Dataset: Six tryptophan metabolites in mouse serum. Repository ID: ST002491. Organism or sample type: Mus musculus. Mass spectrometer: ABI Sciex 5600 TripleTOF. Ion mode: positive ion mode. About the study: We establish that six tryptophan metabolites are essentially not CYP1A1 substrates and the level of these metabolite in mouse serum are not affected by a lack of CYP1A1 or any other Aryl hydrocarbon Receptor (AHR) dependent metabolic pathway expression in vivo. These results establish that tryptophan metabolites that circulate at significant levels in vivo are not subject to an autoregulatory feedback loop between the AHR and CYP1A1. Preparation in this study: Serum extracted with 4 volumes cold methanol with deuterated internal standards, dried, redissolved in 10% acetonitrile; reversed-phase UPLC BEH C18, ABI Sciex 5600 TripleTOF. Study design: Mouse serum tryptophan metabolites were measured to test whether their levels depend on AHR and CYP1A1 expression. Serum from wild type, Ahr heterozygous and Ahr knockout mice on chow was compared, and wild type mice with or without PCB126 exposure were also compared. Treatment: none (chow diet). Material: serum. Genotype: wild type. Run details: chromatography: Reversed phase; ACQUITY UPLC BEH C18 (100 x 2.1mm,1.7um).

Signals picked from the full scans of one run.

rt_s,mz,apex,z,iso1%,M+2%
1122,774.6351,6.3e2,-,-,-
1122,387.1637,6.1e2,-,-,-
1122,763.5087,5.7e2,-,-,-
1124,874.5621,1.3e3,-,-,-
1124,769.5523,1.3e3,-,-,-
1124,825.5418,1.2e3,-,-,-
1124,787.6680,9.4e2,-,-,-
1124,824.0259,9.1e2,2,90,-
1124,793.0499,8.4e2,-,-,-
1124,599.5003,7.5e2,-,-,-
1124,441.2094,5.2e2,-,-,-
1124,802.6383,5.2e2,-,-,-
1124,390.7715,5.1e2,-,-,-
1127,805.0029,1.3e3,-,-,-
1127,817.5674,1.3e3,-,-,-
1127,846.5509,1.0e3,-,-,-
1127,746.5780,9.7e2,-,-,-
1127,716.5599,9.2e2,-,-,-
1127,339.3446,8.4e2,-,-,-
1127,834.5275,8.3e2,2,146,-
1127,791.6788,5.6e2,-,-,-
1127,893.9205,5.2e2,-,-,-
1129,801.6792,1.4e3,-,-,-
1129,813.5380,1.2e3,-,-,-
1129,781.0498,1.2e3,-,-,-
1129,848.5330,1.0e3,-,-,-
1129,496.3368,1.0e3,-,-,-
1129,786.5368,9.3e2,-,-,-
1129,397.1829,8.2e2,-,-,-
1129,840.5756,7.7e2,-,-,-
1132,807.0662,1.4e3,-,-,-
1132,771.6095,1.4e3,-,-,-
1132,816.6837,1.3e3,-,-,-
1132,643.2785,7.7e2,-,-,-
1132,804.5995,7.7e2,-,-,-
1132,788.6543,7.0e2,-,-,-
1132,429.3744,6.7e2,-,-,-
1132,801.0223,5.5e2,-,-,-
1132,892.8632,4.5e2,-,-,-
1134,729.5886,1.4e3,-,-,-
1134,603.2913,1.1e3,-,-,-
1134,420.7483,8.9e2,-,-,-
1134,842.3899,8.5e2,-,-,-
1134,430.7456,6.9e2,-,-,-
1134,801.6708,6.7e2,-,-,-
1134,798.5219,6.6e2,-,-,-
1134,366.3724,6.2e2,-,-,-
1134,825.0226,5.0e2,-,-,-
1137,749.5139,1.3e3,-,-,-
1137,782.0684,1.2e3,-,-,-
1137,787.5313,9.6e2,2,101,-
1137,825.5312,8.4e2,2,87,-
1137,799.5334,7.9e2,2,97,-
1137,869.5324,4.4e2,-,-,-
1137,353.1588,3.8e2,-,-,-
1140,814.5541,1.4e3,-,-,-
1140,816.5819,1.4e3,-,-,-
1140,803.9900,1.4e3,1,45,-
1140,385.1661,1.4e3,-,-,-
1140,818.0292,1.3e3,-,-,-
1140,184.0728,1.2e3,-,-,-
1140,806.0361,1.0e3,-,-,-
1140,880.4738,9.9e2,-,-,-
1140,410.7611,9.8e2,-,-,-
1140,408.7490,9.5e2,-,-,-
1140,823.6067,9.1e2,-,-,-
1140,842.5587,8.6e2,-,-,-
1140,852.6000,7.9e2,-,-,-
1140,621.2989,6.8e2,-,-,-
1140,751.5443,6.5e2,-,-,-
1140,846.0251,5.7e2,-,-,-
1140,420.2501,5.1e2,-,-,-
1140,319.1940,2.7e2,-,-,-
1142,731.5425,1.2e3,-,-,-
1142,816.5728,1.2e3,-,-,-
1142,826.5478,1.0e3,-,-,-
1142,795.5624,9.8e2,-,-,-
1142,796.5302,8.2e2,-,-,-
1142,752.5462,7.8e2,-,-,-
1142,836.5940,7.5e2,-,-,-
1142,685.4370,7.1e2,-,-,-
1142,862.4980,5.1e2,-,-,-
1145,771.5925,1.4e3,-,-,-
1145,813.0321,1.2e3,-,-,-
1145,765.5192,1.1e3,-,-,-
1145,746.5610,1.0e3,-,-,-
1145,803.5440,8.9e2,-,-,-
1145,228.1960,8.6e2,-,-,-
1145,810.5342,8.3e2,-,-,-
1145,863.4015,8.1e2,-,-,-
1145,390.7750,6.8e2,-,-,-
1145,778.0407,6.6e2,-,-,-
1145,843.5723,4.8e2,-,-,-
1145,904.4732,4.2e2,-,-,-
1145,226.1795,4.0e2,-,-,-
1147,419.7469,1.3e3,-,-,-
1147,783.0643,1.0e3,-,-,-
1147,411.7676,9.8e2,-,-,-
1147,822.5372,9.5e2,-,-,-
1147,754.5348,9.4e2,-,-,-
